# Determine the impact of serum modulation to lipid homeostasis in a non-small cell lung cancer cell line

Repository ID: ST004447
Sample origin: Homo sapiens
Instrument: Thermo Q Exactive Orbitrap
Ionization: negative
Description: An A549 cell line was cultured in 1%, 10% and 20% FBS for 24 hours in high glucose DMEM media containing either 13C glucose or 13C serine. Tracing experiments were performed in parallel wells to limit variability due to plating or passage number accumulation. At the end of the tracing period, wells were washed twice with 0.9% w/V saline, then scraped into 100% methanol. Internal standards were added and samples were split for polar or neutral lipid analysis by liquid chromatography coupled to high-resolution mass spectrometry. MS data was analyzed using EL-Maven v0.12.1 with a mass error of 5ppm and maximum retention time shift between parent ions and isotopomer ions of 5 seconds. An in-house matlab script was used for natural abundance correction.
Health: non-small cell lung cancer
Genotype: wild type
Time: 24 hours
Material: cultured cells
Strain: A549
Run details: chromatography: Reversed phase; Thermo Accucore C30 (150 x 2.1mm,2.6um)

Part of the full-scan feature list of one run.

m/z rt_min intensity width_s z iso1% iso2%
703.137 1.69 6.3e5 10 1 25 -
639.123 1.69 6.0e5 9 1 21 -
895.178 1.69 5.5e5 8 - - -
575.109 1.69 4.6e5 12 1 19 -
757.122 1.69 2.8e5 8 1 26 37
767.151 1.70 6.3e5 8 1 24 -
831.164 1.70 6.2e5 8 1 26 -
1087.219 1.70 4.1e5 8 1 34 -
885.149 1.70 2.9e5 7 1 25 29
679.155 1.71 7.6e5 12 1 23 -
743.169 1.71 7.5e5 13 1 25 -
615.142 1.71 6.7e5 12 1 22 -
935.210 1.71 5.7e5 9 - - -
551.128 1.71 5.0e5 11 1 19 -
959.192 1.71 4.9e5 8 1 31 -
1023.205 1.71 4.4e5 8 1 34 -
1151.232 1.71 3.7e5 8 1 41 14
921.162 1.71 3.3e5 11 1 47 -
857.149 1.71 3.1e5 12 1 38 -
821.135 1.71 3.1e5 7 1 23 31
1127.251 1.71 3.1e5 13 - - -
807.182 1.72 7.4e5 12 1 25 9
1049.189 1.72 3.5e5 11 1 45 14
985.176 1.72 3.5e5 12 1 42 12
1177.216 1.72 2.8e5 12 - - -
1113.203 1.73 3.3e5 10 1 47 19
1191.264 1.73 2.9e5 12 - - -
871.196 1.74 5.9e5 12 - - -
999.224 1.74 4.5e5 12 1 35 12
1063.237 1.74 3.9e5 11 1 35 12
779.187 1.74 2.9e5 15 1 30 -
701.157 1.75 5.2e6 15 1 25 3
637.144 1.75 5.2e6 15 1 22 2
765.171 1.75 4.8e6 15 - - -
829.185 1.75 4.1e6 15 1 27 4
573.130 1.75 3.7e6 14 1 20 2
879.151 1.75 1.6e6 16 - - -
815.137 1.75 1.2e6 16 1 36 -
751.124 1.75 7.6e5 17 1 33 -
846.176 1.75 5.6e5 15 1 28 -
654.134 1.75 2.7e5 15 1 28 -
1007.178 1.76 1.6e6 16 - - -
1071.192 1.76 1.5e6 16 1 44 -
509.117 1.76 1.3e6 14 1 16 -
1022.229 1.76 7.4e5 15 - - -
651.159 1.76 2.7e5 15 1 27 -
893.199 1.77 3.3e6 15 - - -
943.165 1.77 1.7e6 15 1 39 10
1136.208 1.77 6.8e5 15 - - -
687.110 1.77 2.8e5 18 1 31 -
880.153 1.78 5.8e5 15 1 28 -
715.173 1.78 3.0e5 15 1 26 -
766.175 1.79 1.2e6 15 - - -
910.189 1.79 5.3e5 17 1 31 -
957.213 1.80 2.9e6 15 1 32 -
1021.226 1.80 2.4e6 15 - - -
1085.240 1.80 1.9e6 15 1 36 6
1135.205 1.80 1.4e6 15 - - -
894.202 1.80 9.8e5 14 - - -
1199.218 1.80 8.3e5 16 - - -
1008.181 1.80 6.8e5 16 1 28 -
782.162 1.80 5.3e5 16 1 23 -
718.148 1.80 4.2e5 17 - - -
1149.253 1.81 1.5e6 15 1 39 7
1038.216 1.82 4.5e5 16 1 39 8
1102.230 1.83 4.0e5 16 1 39 -
974.203 1.84 5.2e5 16 - - -
1166.243 1.84 3.4e5 15 1 43 -
311.169 1.86 5.6e5 37 - - -
257.819 1.97 3.3e5 7 - - -
255.822 1.97 3.3e5 7 - - -
219.845 1.97 3.1e5 8 - - -
883.171 2.05 1.1e6 23 - - -
1011.198 2.05 8.5e5 23 1 32 -
325.184 2.05 4.8e5 58 1 18 -
821.154 2.05 3.2e5 22 1 27 -
755.144 2.06 1.3e6 23 1 23 27
947.185 2.06 9.9e5 22 1 29 23
693.109 2.06 2.9e5 22 1 21 -
885.168 2.06 2.8e5 23 - - -
819.157 2.08 1.2e6 23 1 24 -
1075.212 2.08 7.4e5 30 1 34 25
629.095 2.08 2.8e5 21 - - -
1139.225 2.09 6.6e5 28 1 38 26
629.113 2.09 2.9e5 20 - - -
691.130 2.10 1.3e6 24 1 21 27
884.174 2.10 2.9e5 34 - - -
218.103 2.10 2.8e5 15 1 10 -
221.053 2.14 2.4e6 22 - - -
627.116 2.14 1.1e6 21 - - -
223.050 2.14 8.0e5 22 - - -
223.069 2.14 6.0e5 20 - - -
563.102 2.14 5.6e5 22 1 17 30
231.082 2.20 4.0e5 27 - - -
278.118 2.28 6.2e5 17 - - -
388.156 3.23 2.7e5 47 1 23 -
502.321 6.92 3.3e5 46 - - -
559.379 7.70 2.9e5 41 1 27 -
846.177 7.89 4.9e5 795 - - -
471.326 8.01 4.0e5 39 - - -
1038.218 8.17 4.3e5 730 - - -
1166.245 8.38 3.6e5 683 - - -
1102.232 8.44 3.8e5 701 - - -
974.204 8.74 4.5e5 755 - - -
910.190 9.27 4.9e5 779 - - -
530.352 10.67 2.7e5 27 - - -
499.357 11.79 3.8e5 20 1 25 -
465.305 13.27 1.0e6 12 1 27 4
1007.180 14.16 5.0e5 322 - - -
943.166 14.60 5.2e5 322 - - -
1135.207 14.60 4.3e5 322 1 49 -
1071.194 14.63 4.6e5 329 - - -
465.432 14.63 2.9e5 9 1 30 -
751.125 14.63 2.9e5 316 - - -
815.138 14.64 4.1e5 317 - - -
879.152 14.67 5.0e5 317 - - -
865.510 15.06 2.9e6 10 1 54 18
871.530 15.06 1.6e6 7 1 45 16
867.526 15.76 3.1e5 10 1 54 22
754.302 15.80 1.6e6 13 1 30 5
1199.219 15.80 2.9e5 319 - - -
724.518 15.96 3.5e5 10 1 41 12
754.301 16.01 1.5e6 6 1 31 5
534.303 16.02 3.5e5 5 1 25 -
507.479 16.07 3.0e5 8 1 37 -
750.535 16.10 3.1e5 11 1 46 16
691.130 16.20 6.4e5 735 - - -
627.116 16.20 4.7e5 677 - - -
654.135 16.20 3.1e5 827 - - -
819.525 16.24 1.4e6 8 1 47 20
825.545 16.24 7.3e5 8 1 43 28
719.539 16.25 1.3e6 9 1 42 11
754.301 16.28 1.3e6 6 1 31 5
484.306 16.28 3.6e5 6 1 22 -
782.163 16.33 4.7e5 806 - - -
718.149 16.34 4.0e5 816 - - -
745.555 16.45 1.8e6 8 1 44 11
754.612 16.47 1.6e6 8 1 44 10
951.244 16.47 2.8e5 10 1 79 72
763.569 16.48 3.4e5 20 - - -
761.563 16.48 3.3e5 21 - - -
751.529 16.48 3.1e5 21 1 55 34
759.556 16.48 2.8e5 20 1 78 -
1011.198 16.55 5.2e5 634 1 34 -
710.507 16.58 9.4e5 6 1 41 10
748.519 16.67 4.3e5 20 1 43 19
899.653 16.75 1.8e6 6 1 48 14
774.535 16.77 5.0e5 29 1 44 19
777.545 16.78 5.6e5 26 1 48 23
787.579 16.79 3.3e5 26 1 57 99
733.555 16.86 1.2e6 8 1 41 10
736.497 16.88 3.5e5 6 1 40 13
886.553 16.93 3.6e5 7 1 43 29
824.551 17.02 3.1e5 10 1 48 -
737.596 17.07 1.7e6 6 1 42 11
727.567 17.07 3.5e5 5 1 41 30
883.171 17.11 6.4e5 701 1 29 -
1075.213 17.11 4.6e5 622 - - -
1025.264 17.11 3.3e5 8 1 92 82
819.157 17.12 6.5e5 707 1 26 -
947.185 17.14 5.6e5 651 1 32 -
767.566 17.19 9.5e5 10 1 46 11
736.497 17.19 4.0e5 7 1 48 19
755.143 17.20 6.7e5 750 - - -
762.535 17.21 3.1e5 19 1 40 -
1139.226 17.23 4.4e5 599 1 37 -
549.526 17.25 3.4e5 7 1 34 -
762.514 17.26 1.0e6 7 1 48 21
765.524 17.26 4.8e5 7 1 40 24
694.486 17.29 2.8e5 6 1 49 -
803.561 17.31 2.8e5 38 - - -
679.512 17.32 9.7e5 6 1 43 8
800.551 17.32 2.8e5 13 1 49 23
883.548 17.38 4.2e5 8 1 46 20
805.530 17.38 3.7e5 8 1 45 35
815.559 17.39 2.6e6 8 1 48 12
755.598 17.39 2.3e6 8 1 46 -
687.549 17.39 2.0e6 8 1 46 11
753.591 17.39 1.4e6 8 1 46 -
737.542 17.39 1.2e6 8 - - -
751.584 17.39 9.3e5 8 1 43 -
771.651 17.39 6.4e5 7 1 39 69
769.644 17.39 5.8e5 8 1 45 -
863.611 17.39 4.5e5 11 1 64 -
764.562 17.39 3.4e5 8 1 42 -
747.571 17.39 3.5e7 8 1 45 13
757.605 17.39 3.3e6 8 1 44 106
761.618 17.39 2.6e6 8 1 35 45
850.567 17.39 8.6e5 9 1 56 23
853.578 17.39 6.6e5 12 1 49 -
865.618 17.39 5.3e5 11 1 55 76
765.631 17.39 4.7e5 8 1 57 104
768.316 17.39 3.1e5 5 1 31 -
775.665 17.39 2.8e5 7 1 32 55
777.625 17.43 1.5e6 8 1 35 59
755.552 17.43 5.5e5 9 - - -
761.572 17.44 2.1e6 8 - - -
773.612 17.44 1.9e6 8 1 52 98
771.605 17.44 1.7e6 8 1 66 -
757.558 17.44 7.4e5 8 - - -
756.555 17.44 6.7e5 9 - - -
750.535 17.45 3.8e6 9 1 43 17
763.578 17.45 2.5e6 9 1 61 93
767.591 17.45 2.0e6 8 1 49 77
762.575 17.45 1.8e6 9 - - -
760.568 17.45 1.6e6 9 - - -
758.562 17.45 1.1e6 9 - - -
781.638 17.45 4.2e5 9 - - -
753.545 17.46 1.7e6 9 1 57 -
759.565 17.46 1.3e6 9 - - -
879.594 17.46 8.2e5 10 1 47 31
876.583 17.46 4.6e5 9 1 54 -
780.635 17.46 2.7e5 8 - - -
738.539 17.47 1.8e6 6 1 48 14
803.298 17.47 3.7e5 12 1 29 -
787.311 17.49 3.5e6 12 1 17 2
776.279 17.49 4.0e5 13 1 29 32
587.540 17.51 4.5e6 6 1 36 7
577.511 17.51 6.6e5 5 1 37 29
541.534 17.51 3.6e5 6 1 35 -
586.534 17.51 3.3e5 6 - - -
859.589 17.53 4.6e5 15 1 46 71
793.607 17.54 5.3e6 16 1 38 56
787.587 17.54 4.9e6 17 - - -
788.591 17.54 4.0e6 18 - - -
801.634 17.54 2.9e6 17 1 52 95
797.621 17.54 2.2e6 17 1 60 -
784.577 17.54 2.1e6 18 - - -
783.574 17.54 1.7e6 16 - - -
782.643 17.54 1.2e6 8 1 43 10
844.539 17.54 6.4e5 19 1 52 21
847.549 17.54 5.2e5 15 1 45 31
716.528 17.54 3.5e5 16 - - -
855.575 17.54 2.8e5 8 1 84 -
789.594 17.55 6.5e6 16 1 65 107
786.584 17.55 3.1e6 18 - - -
799.628 17.55 2.5e6 17 1 60 -
805.647 17.55 2.2e6 17 1 33 57
809.661 17.55 4.8e5 18 1 17 21
766.522 17.55 4.1e5 17 1 49 -
776.551 17.56 1.1e7 19 1 47 16
779.561 17.56 8.2e6 16 1 46 25
785.581 17.56 3.1e6 16 - - -
857.583 17.56 3.7e5 9 1 65 -
762.514 17.57 4.4e5 7 1 50 16
765.524 17.57 4.0e5 6 - - -
775.557 17.57 3.4e5 6 - - -
786.308 17.58 1.1e7 12 - - -
773.587 17.61 4.4e5 8 1 53 17
813.603 17.62 1.6e6 19 - - -
812.600 17.62 9.8e5 19 - - -
831.663 17.62 6.1e5 16 1 38 69
820.293 17.62 3.8e5 6 3 227 -
845.631 17.62 3.5e5 9 1 29 -
870.555 17.62 3.5e5 22 - - -
805.576 17.63 7.8e6 16 1 45 28
802.566 17.63 6.1e6 19 1 48 21
817.617 17.63 2.8e6 19 1 45 79
815.610 17.63 2.3e6 19 1 63 -
829.576 17.63 1.6e6 8 1 47 -
821.630 17.63 1.3e6 17 1 38 44
1099.284 17.63 1.2e6 6 1 98 89
841.617 17.63 1.2e6 8 1 47 78
811.596 17.63 9.6e5 18 - - -
788.530 17.63 7.4e5 6 1 46 21
809.589 17.63 7.3e5 17 - - -
810.593 17.63 6.4e5 19 - - -
827.650 17.63 5.6e5 17 1 57 108
873.565 17.63 4.9e5 17 1 57 29
835.596 17.63 4.1e5 8 - - -
836.601 17.63 4.1e5 8 - - -
826.566 17.64 2.5e6 8 1 45 17
839.611 17.64 1.0e6 8 1 59 -
837.604 17.64 7.0e5 8 - - -
838.607 17.64 6.2e5 8 - - -
791.540 17.65 6.0e5 8 1 66 55
825.643 17.65 5.0e5 16 - - -
772.272 17.67 2.9e5 6 1 40 -
867.635 17.67 2.7e5 10 1 51 80
720.502 17.68 6.1e6 6 1 44 13
723.512 17.68 2.2e6 7 1 40 18
852.583 17.68 1.9e6 9 1 44 19
737.559 17.68 6.3e5 6 1 30 -
731.539 17.68 5.5e5 6 1 47 -
788.491 17.68 3.2e5 6 1 57 -
855.593 17.69 1.8e6 9 1 50 27
800.324 17.69 1.3e6 5 1 28 -
733.545 17.69 7.9e5 6 1 43 102
729.532 17.69 3.2e5 6 1 50 -
688.496 17.71 1.0e6 15 1 42 19
691.506 17.72 3.1e5 8 1 52 26
746.518 17.73 1.3e6 8 1 47 16
749.529 17.73 5.8e5 8 - - -
764.550 17.75 2.7e5 7 1 42 -
814.606 17.77 1.2e6 20 - - -
727.555 17.77 3.6e5 6 - - -
714.512 17.78 2.9e6 8 1 42 15
717.522 17.78 1.1e6 8 1 42 25
769.654 17.78 4.1e5 8 1 49 103
729.562 17.78 3.7e5 7 1 64 79
728.559 17.78 3.6e5 6 - - -
724.545 17.78 3.3e5 6 - - -
755.608 17.78 3.2e5 8 1 47 -
741.523 17.79 1.3e6 6 1 42 21
763.634 17.79 6.3e5 8 1 42 60
751.557 17.79 6.0e5 6 1 65 109
755.571 17.79 5.3e5 6 1 32 42
708.502 17.79 4.1e5 7 1 42 -
725.549 17.79 3.2e5 7 - - -
749.587 17.80 1.0e7 8 1 43 12
738.513 17.80 4.1e6 6 1 43 16
817.576 17.80 7.0e5 8 1 43 16
759.621 17.80 6.6e5 8 1 49 109
689.565 17.80 5.0e5 8 1 42 -
750.554 17.80 4.1e5 6 - - -
726.552 17.80 3.7e5 7 - - -
767.647 17.80 3.3e5 8 1 60 -
739.557 17.80 3.0e5 9 1 47 32
757.614 17.81 4.8e5 8 1 54 -
773.668 17.81 4.5e5 8 1 41 73
885.558 17.82 1.3e6 6 1 52 31
888.568 17.82 1.0e6 6 1 49 44
898.601 17.82 3.0e5 6 - - -
899.605 17.82 2.7e5 6 - - -
765.583 17.83 5.7e5 7 1 39 82
900.608 17.83 3.6e5 6 1 73 92
763.578 17.84 4.6e5 7 1 52 -
761.571 17.84 3.2e5 7 - - -
767.540 17.85 3.5e6 7 1 43 25
753.544 17.85 4.8e5 7 1 46 37
769.597 17.85 3.1e5 7 1 43 -
764.530 17.86 9.3e6 7 1 48 18
831.592 17.86 2.1e6 18 1 43 35
828.583 17.86 1.6e6 20 - - -
832.517 17.86 5.6e5 7 1 52 17
779.580 17.86 3.3e5 6 1 79 88
778.577 17.86 3.3e5 6 - - -
777.573 17.86 3.0e5 6 - - -
786.308 17.87 7.5e6 6 1 33 5
803.298 17.87 3.0e5 7 1 33 -
834.572 17.88 3.2e5 9 1 55 -
776.279 17.89 3.5e5 6 1 35 28
760.519 17.90 3.1e5 18 1 49 -
878.600 17.93 3.0e5 14 1 50 -
761.588 17.94 4.6e5 6 1 44 -
800.324 17.97 1.0e6 5 1 32 -
767.560 17.97 3.2e5 9 1 51 -
764.550 17.98 6.7e5 8 1 46 15
743.539 18.00 5.2e5 10 1 42 34
740.529 18.01 1.2e6 12 1 43 21
694.275 18.02 7.2e5 5 1 29 28
734.539 18.02 4.4e5 9 1 40 -
721.294 18.02 2.8e5 5 1 27 -
325.184 18.03 9.2e5 29 1 19 -
801.603 18.03 5.4e5 11 - - -
845.640 18.03 3.7e5 21 - - -
858.556 18.03 2.9e5 9 1 48 -
746.518 18.04 1.3e7 6 1 48 15
749.529 18.04 5.7e6 6 1 42 16
790.567 18.04 3.5e6 11 1 45 15
761.570 18.04 2.8e6 6 1 43 77
759.562 18.04 2.6e6 6 1 41 -
793.577 18.04 2.1e6 10 1 42 17
237.091 18.04 1.7e6 21 1 8 4
757.556 18.04 1.6e6 6 1 51 -
814.507 18.04 9.8e5 6 1 53 18
755.549 18.04 8.4e5 6 1 52 -
311.169 18.04 7.7e5 25 1 15 -
803.610 18.04 7.5e5 10 1 65 101
802.606 18.04 4.9e5 10 - - -
753.543 18.04 4.6e5 6 1 55 -
800.600 18.04 3.7e5 10 - - -
339.200 18.04 3.2e5 22 1 23 -
297.153 18.04 3.2e5 15 - - -
799.597 18.04 3.2e5 10 - - -
765.582 18.05 9.4e5 6 1 28 -
817.517 18.05 4.7e5 6 1 47 25
807.623 18.05 5.5e5 11 1 36 41
887.307 18.06 6.6e5 12 - - -
903.294 18.06 3.2e5 9 1 31 -
696.502 18.06 2.7e5 9 - - -
772.534 18.07 2.5e6 7 1 48 16
775.544 18.07 1.2e6 7 - - -
1173.304 18.07 6.0e5 6 1 110 102
1163.270 18.08 2.8e5 131 1 63 52
795.598 18.09 2.0e6 9 1 45 10
819.593 18.09 1.7e6 11 1 44 26
810.572 18.12 1.2e6 10 1 50 -
886.304 18.13 2.0e6 12 - - -
816.584 18.13 2.0e6 9 1 44 17
767.539 18.17 8.9e5 6 1 41 29
736.555 18.17 4.7e5 7 1 36 -
764.530 18.18 5.1e6 6 1 50 18
836.588 18.18 7.7e5 11 1 52 -
832.517 18.18 4.0e5 6 1 48 20
702.512 18.18 3.6e5 8 1 42 -
707.544 18.20 2.2e6 6 1 39 9
728.528 18.21 7.7e5 5 1 30 -
760.555 18.22 9.0e5 17 1 42 -
675.511 18.22 4.2e5 7 1 40 18
